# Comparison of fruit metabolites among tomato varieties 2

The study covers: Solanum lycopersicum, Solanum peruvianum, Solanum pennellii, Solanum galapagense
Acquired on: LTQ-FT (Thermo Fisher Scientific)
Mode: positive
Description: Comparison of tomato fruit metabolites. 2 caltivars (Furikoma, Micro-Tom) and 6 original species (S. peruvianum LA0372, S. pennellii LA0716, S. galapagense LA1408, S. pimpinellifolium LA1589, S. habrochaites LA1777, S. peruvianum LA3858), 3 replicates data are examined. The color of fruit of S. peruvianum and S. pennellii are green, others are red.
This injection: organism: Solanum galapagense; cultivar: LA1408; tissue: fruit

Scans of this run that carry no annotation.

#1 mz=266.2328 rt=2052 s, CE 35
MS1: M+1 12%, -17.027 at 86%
138.0845; 46
166.1187; 93
167.1277; 47
173.9861; 73
202.0670; 475
237.9467; 999
238.8663; 63
248.1148; 53
249.1577; 249
258.0472; 48

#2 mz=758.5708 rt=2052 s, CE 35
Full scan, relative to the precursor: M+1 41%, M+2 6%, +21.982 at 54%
478.3052; 515
496.2081; 999
502.3082; 856
536.0355; 258
573.4322; 83
575.6041; 251
616.2460; 166
631.2446; 237
677.4171; 78
740.4333; 167

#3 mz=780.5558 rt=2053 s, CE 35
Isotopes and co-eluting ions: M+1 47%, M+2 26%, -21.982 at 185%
454.3924; 276
492.3354; 94
500.4927; 914
502.2121; 999
518.5074; 916
653.4295; 480
697.2928; 659
721.1964; 713
721.8439; 104
762.6658; 247

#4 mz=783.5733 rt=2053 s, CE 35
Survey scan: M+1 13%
449.5228; 188
499.8777; 147
502.3658; 999
503.3839; 760
520.3992; 717
553.8161; 560
581.2099; 215
642.2758; 200
651.3176; 181
723.5573; 245

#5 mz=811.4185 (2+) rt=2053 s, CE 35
666.2349; 132
680.2396; 526
680.9994; 181
722.9369; 198
736.7847; 999
737.4389; 415
788.5093; 288
794.0620; 97
1165.5071; 221
1222.5447; 85

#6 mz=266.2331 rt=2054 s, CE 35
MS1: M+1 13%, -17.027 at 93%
165.9628; 98
167.0378; 50
174.1049; 100
202.0689; 471
220.1055; 21
225.1833; 33
230.0583; 31
238.0148; 999
249.1589; 391

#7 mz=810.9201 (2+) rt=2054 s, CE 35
666.0720; 259
679.8377; 495
680.5031; 344
722.6400; 209
736.3080; 999
736.9307; 793
788.1105; 319
1164.5168; 260
1165.5531; 133
1221.4495; 143

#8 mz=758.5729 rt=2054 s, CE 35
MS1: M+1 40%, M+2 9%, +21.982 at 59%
443.5345; 66
478.4453; 879
496.3878; 679
502.3282; 999
520.0428; 251
575.5081; 340
617.4883; 128
646.4538; 74
712.4648; 191
740.1662; 310

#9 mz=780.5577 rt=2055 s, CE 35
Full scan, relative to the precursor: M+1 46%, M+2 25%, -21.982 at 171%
424.2777; 195
500.4527; 353
502.1420; 280
518.2870; 210
568.1026; 174
597.2974; 618
664.3884; 212
689.4623; 169
697.2830; 209
721.2744; 999

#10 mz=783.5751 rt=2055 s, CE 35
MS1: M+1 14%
502.2916; 817
503.3438; 999
504.4040; 211
520.2688; 424
521.4618; 365
590.3187; 221
652.0233; 234
691.2567; 265
701.9286; 174
737.2248; 182

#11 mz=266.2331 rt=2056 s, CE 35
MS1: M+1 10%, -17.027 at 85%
138.0717; 109
166.2171; 169
167.0690; 62
202.0416; 615
203.1117; 44
223.0466; 91
237.9496; 999
239.1047; 77
248.9508; 662
258.2265; 52

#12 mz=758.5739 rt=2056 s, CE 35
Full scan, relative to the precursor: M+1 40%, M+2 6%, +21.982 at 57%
281.1035; 74
385.3948; 84
478.2408; 289
496.2631; 691
502.2827; 999
520.3086; 26
575.3284; 223
662.6455; 222
706.8371; 124
726.4134; 192

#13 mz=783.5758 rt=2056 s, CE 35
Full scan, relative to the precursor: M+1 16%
447.1362; 137
502.4980; 999
503.5164; 617
520.3873; 566
521.2307; 226
584.6308; 137
637.4478; 99
723.4911; 181
737.2012; 109
765.4445; 149

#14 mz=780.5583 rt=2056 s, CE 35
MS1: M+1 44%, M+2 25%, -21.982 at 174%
500.3432; 825
502.2880; 847
518.2399; 999
520.3267; 643
553.4001; 323
597.3890; 296
683.0728; 157
697.3399; 235
721.4642; 757
736.0298; 140

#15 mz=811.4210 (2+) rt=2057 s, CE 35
666.2482; 145
680.2161; 603
680.8666; 186
722.9130; 134
736.7589; 999
737.5185; 410
788.4610; 181
793.6010; 113
1165.5602; 227
1222.5184; 77

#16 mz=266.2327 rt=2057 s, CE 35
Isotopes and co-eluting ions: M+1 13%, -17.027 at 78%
165.9754; 45
202.0269; 169
237.9314; 299
249.0132; 999

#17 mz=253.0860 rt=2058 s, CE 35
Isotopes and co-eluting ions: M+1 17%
128.9727; 70
151.0317; 999
152.1702; 114
155.1701; 45
185.2220; 34
197.2324; 64
236.1902; 41
238.1752; 113
239.1409; 44

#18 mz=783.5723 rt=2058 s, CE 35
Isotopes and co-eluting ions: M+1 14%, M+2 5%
502.3192; 623
503.3632; 999
519.4803; 116
520.4620; 104
521.3778; 243
599.6381; 118
600.4757; 154
709.0707; 176
729.5421; 142
766.5287; 266

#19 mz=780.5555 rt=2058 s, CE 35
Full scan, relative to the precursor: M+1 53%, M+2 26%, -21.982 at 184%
500.5026; 493
502.3740; 678
518.3790; 525
520.2745; 406
597.6894; 370
697.2308; 422
721.2746; 999
731.5474; 156
742.6165; 117
748.3050; 151

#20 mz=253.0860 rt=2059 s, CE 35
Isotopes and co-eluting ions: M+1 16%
129.0854; 78
151.1604; 999
168.9663; 56
178.9760; 89
185.1949; 22
200.1384; 28
238.1909; 192
239.1463; 71

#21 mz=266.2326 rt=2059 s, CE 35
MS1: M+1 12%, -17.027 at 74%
166.1032; 55
167.1257; 48
174.1096; 46
202.0648; 304
238.0019; 560
249.1020; 999
257.0981; 48
257.8260; 29

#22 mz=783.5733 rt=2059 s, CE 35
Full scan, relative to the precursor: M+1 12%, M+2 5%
367.1136; 357
502.2113; 999
503.3156; 933
520.1595; 674
521.5269; 814
599.4636; 448
600.6581; 353
642.2261; 638
707.8828; 565
723.3674; 444

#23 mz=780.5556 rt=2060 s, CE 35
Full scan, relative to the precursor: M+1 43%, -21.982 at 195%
500.5775; 999
502.3613; 409
518.1897; 241
520.2103; 528
597.5475; 400
642.0732; 243
683.8213; 161
721.2032; 993
722.5806; 226
762.7425; 516

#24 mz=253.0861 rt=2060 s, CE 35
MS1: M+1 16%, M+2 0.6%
105.0908; 29
129.0964; 91
151.0009; 999
152.0648; 53
179.1371; 24
225.1068; 98
238.1759; 65
239.0375; 39

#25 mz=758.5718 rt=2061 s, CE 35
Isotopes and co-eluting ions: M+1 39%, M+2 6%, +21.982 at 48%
478.4582; 282
496.5447; 922
502.2534; 999
528.2645; 120
573.3179; 186
575.0364; 319
575.7222; 140
645.0623; 256
711.8819; 177
721.9931; 268

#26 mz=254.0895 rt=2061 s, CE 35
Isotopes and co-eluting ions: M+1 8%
129.0576; 162
130.1234; 89
151.0795; 893
152.0814; 999
153.0417; 87
168.1379; 65
170.1386; 77
198.0461; 104
226.1498; 91
239.2296; 498

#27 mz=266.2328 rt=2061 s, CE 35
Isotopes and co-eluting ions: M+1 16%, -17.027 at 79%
138.0166; 43
166.0958; 146
167.1715; 62
174.0399; 106
202.0005; 584
237.9084; 999
248.1418; 40
249.0950; 54
257.1251; 89
257.7315; 55

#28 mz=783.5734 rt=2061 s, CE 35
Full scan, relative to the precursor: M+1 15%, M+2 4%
502.2917; 669
503.6057; 636
520.2601; 999
521.3788; 171
532.5422; 460
554.6660; 153
558.9274; 213
600.5199; 120
652.4484; 197
764.8757; 126

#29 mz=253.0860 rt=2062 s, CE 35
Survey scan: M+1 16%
129.1552; 197
151.0551; 999
152.1738; 71
154.9485; 60
165.0173; 57
179.1265; 87
193.9135; 34
197.1254; 122
225.0875; 72
238.2494; 138

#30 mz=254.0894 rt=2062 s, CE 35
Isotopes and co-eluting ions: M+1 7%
129.0948; 59
129.9785; 99
151.0894; 999
152.0983; 933
165.0773; 47
180.1081; 52
186.1482; 92
198.1380; 134
226.0364; 87
239.1825; 374

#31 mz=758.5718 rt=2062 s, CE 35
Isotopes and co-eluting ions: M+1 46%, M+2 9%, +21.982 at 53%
478.2100; 318
496.4238; 348
502.3029; 999
520.1964; 127
575.4363; 41
612.5817; 65
723.3922; 73
740.5566; 113

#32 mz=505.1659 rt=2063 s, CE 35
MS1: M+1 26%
253.1883; 999
254.2802; 44
325.6531; 39
333.0405; 99
366.4489; 64
461.3511; 48
482.4179; 76
487.2503; 540
496.5814; 90
503.0566; 121

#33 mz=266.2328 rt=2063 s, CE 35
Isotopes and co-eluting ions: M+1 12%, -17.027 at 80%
166.0853; 93
167.1046; 47
174.0642; 36
194.9515; 33
202.0467; 558
222.9405; 33
238.0510; 999

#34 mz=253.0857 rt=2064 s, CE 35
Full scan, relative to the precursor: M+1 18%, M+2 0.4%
129.0316; 135
133.1361; 38
151.1300; 999
179.1536; 35
185.0041; 26
194.2402; 26
197.1552; 85
225.1472; 104
238.1910; 159

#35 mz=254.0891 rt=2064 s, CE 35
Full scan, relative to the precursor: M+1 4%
104.0399; 101
129.0763; 87
151.1313; 654
152.0842; 999
153.1348; 85
167.1268; 102
179.9777; 140
226.2848; 252
239.1859; 459
240.0270; 84

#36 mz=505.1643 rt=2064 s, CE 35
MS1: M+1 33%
162.9873; 40
243.1323; 82
253.2102; 999
338.4003; 55
365.8857; 22
414.7126; 28
446.3471; 42
459.3011; 33
486.5511; 93
487.3526; 37

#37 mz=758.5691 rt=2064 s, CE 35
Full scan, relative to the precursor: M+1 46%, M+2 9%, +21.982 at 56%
265.3077; 126
280.9587; 62
478.3228; 777
496.2391; 999
502.1862; 872
740.1184; 45

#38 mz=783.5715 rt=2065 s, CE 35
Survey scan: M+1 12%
314.3683; 174
440.3347; 165
444.3578; 337
502.4839; 364
503.5538; 999
641.5164; 129
671.5419; 114
686.7114; 244
700.8509; 358
745.1491; 124

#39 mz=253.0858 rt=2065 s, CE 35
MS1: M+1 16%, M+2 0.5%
107.0389; 26
129.1590; 122
151.0775; 999
167.1222; 39
185.1269; 61
197.0139; 22
207.1499; 22
211.0699; 29
225.1222; 109
238.0624; 168

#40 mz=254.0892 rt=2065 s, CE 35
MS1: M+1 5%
129.0253; 120
129.8954; 61
142.0963; 66
151.0727; 999
152.1054; 857
153.0414; 69
180.1072; 135
198.1708; 76
226.1366; 266
239.1820; 389

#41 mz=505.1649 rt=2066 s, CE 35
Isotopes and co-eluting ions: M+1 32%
174.9834; 214
253.2262; 999
317.3010; 267
358.3270; 341
403.0963; 265
445.5198; 224
446.3929; 301
459.2046; 208
473.2493; 459
487.0508; 365

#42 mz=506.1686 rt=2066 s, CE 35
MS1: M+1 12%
151.1871; 27
253.1111; 999
254.1351; 982
381.2401; 27
416.2643; 41
487.3521; 27
488.2774; 29

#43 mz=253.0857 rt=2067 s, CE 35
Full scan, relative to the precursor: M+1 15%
129.1012; 110
151.1539; 999
152.1037; 80
155.0611; 33
167.2138; 30
190.2250; 29
197.0200; 36
225.0329; 88
238.2261; 158
239.0958; 33

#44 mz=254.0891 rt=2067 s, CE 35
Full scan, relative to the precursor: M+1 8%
128.9507; 103
130.1653; 192
151.1343; 999
152.0513; 809
183.1380; 48
198.2422; 98
225.2838; 89
226.1590; 183
239.1232; 249
240.1138; 87

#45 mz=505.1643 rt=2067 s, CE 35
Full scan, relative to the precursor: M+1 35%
251.2659; 152
253.1831; 999
285.3286; 88
307.9855; 65
317.3536; 206
358.1123; 107
365.7627; 121
407.3333; 126
445.1572; 65
486.8739; 441

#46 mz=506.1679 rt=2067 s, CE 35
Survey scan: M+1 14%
253.0584; 797
254.1369; 999
365.8279; 28
379.1833; 33
415.3508; 20
432.4666; 29
446.2607; 26
449.4343; 29
487.3676; 33

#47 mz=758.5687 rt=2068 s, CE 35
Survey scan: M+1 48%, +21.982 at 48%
478.4998; 800
496.2547; 834
502.4125; 999
520.3085; 102
532.5862; 141
573.2035; 43
575.5159; 41
617.6650; 150
699.3028; 44
723.4798; 114

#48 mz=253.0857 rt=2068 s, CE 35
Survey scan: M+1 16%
103.0328; 27
129.1537; 95
151.1241; 999
152.1494; 57
169.1719; 23
225.1269; 128
238.0585; 151
239.1008; 61

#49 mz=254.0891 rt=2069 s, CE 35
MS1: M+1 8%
109.0032; 28
129.9783; 57
151.1178; 999
152.0744; 965
153.1743; 37
180.1782; 97
198.2050; 77
226.2661; 292
239.1434; 308
240.1828; 48

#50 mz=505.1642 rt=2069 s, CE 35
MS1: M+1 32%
184.0907; 33
253.1466; 999
253.7679; 23
414.9629; 170
459.4976; 90
464.0857; 41
469.3012; 59
486.4867; 34
487.2423; 35
488.2054; 59

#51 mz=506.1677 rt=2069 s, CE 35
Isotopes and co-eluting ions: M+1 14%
253.1382; 999
254.2353; 789
320.1930; 26
413.1856; 20
416.5050; 65
478.2983; 26
487.3179; 95
488.1579; 99

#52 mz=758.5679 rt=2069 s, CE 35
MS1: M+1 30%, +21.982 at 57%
478.3806; 999
496.2380; 681
502.4168; 812
520.0517; 53
573.0959; 245
575.4557; 345
617.8708; 37
695.2476; 66
697.7998; 37
740.2143; 246

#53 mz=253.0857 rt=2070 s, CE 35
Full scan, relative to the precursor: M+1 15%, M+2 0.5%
129.1596; 61
151.1102; 999
152.0528; 58
179.0683; 81
185.1888; 36
197.1066; 106
207.1916; 35
225.2443; 134
238.0433; 222
239.1697; 116

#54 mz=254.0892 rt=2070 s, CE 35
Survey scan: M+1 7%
129.0409; 93
151.0038; 999
152.0397; 913
153.0085; 123
158.1674; 62
169.1745; 49
186.1485; 102
198.0633; 48
226.2233; 115
239.0748; 267

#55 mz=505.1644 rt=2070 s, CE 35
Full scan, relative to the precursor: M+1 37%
182.8805; 192
184.0528; 248
253.2086; 918
270.7861; 181
345.3583; 147
351.1247; 414
407.4485; 273
445.8134; 201
487.2027; 999
488.2140; 149

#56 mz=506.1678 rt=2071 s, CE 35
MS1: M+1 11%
253.2042; 894
254.2769; 999
303.3361; 103
391.7177; 75
410.1640; 223
416.2639; 228
424.8929; 153
443.1241; 86
447.2787; 94
487.4134; 125

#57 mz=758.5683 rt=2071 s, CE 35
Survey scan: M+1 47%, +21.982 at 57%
422.2088; 40
462.3110; 32
478.2931; 221
496.4297; 442
502.3513; 999
573.4048; 187
617.2204; 94
629.9728; 72
740.4127; 123
742.0325; 67

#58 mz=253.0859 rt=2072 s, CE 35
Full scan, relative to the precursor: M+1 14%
151.1048; 999
152.1482; 43
179.2278; 44
185.8124; 31
197.1607; 34
225.0734; 39
238.2110; 128
239.0746; 34

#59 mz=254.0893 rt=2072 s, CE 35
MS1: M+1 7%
129.1467; 171
130.0137; 118
151.1670; 945
152.1196; 999
153.1383; 125
183.0701; 131
197.9314; 157
226.1975; 136
238.2427; 139
239.1335; 272

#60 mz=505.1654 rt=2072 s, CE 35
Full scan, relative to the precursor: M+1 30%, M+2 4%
253.2249; 999
423.4195; 35
431.8103; 27
448.7813; 37
456.3252; 44
459.1741; 41
460.0793; 57
486.2714; 143
487.3512; 165
488.2027; 106
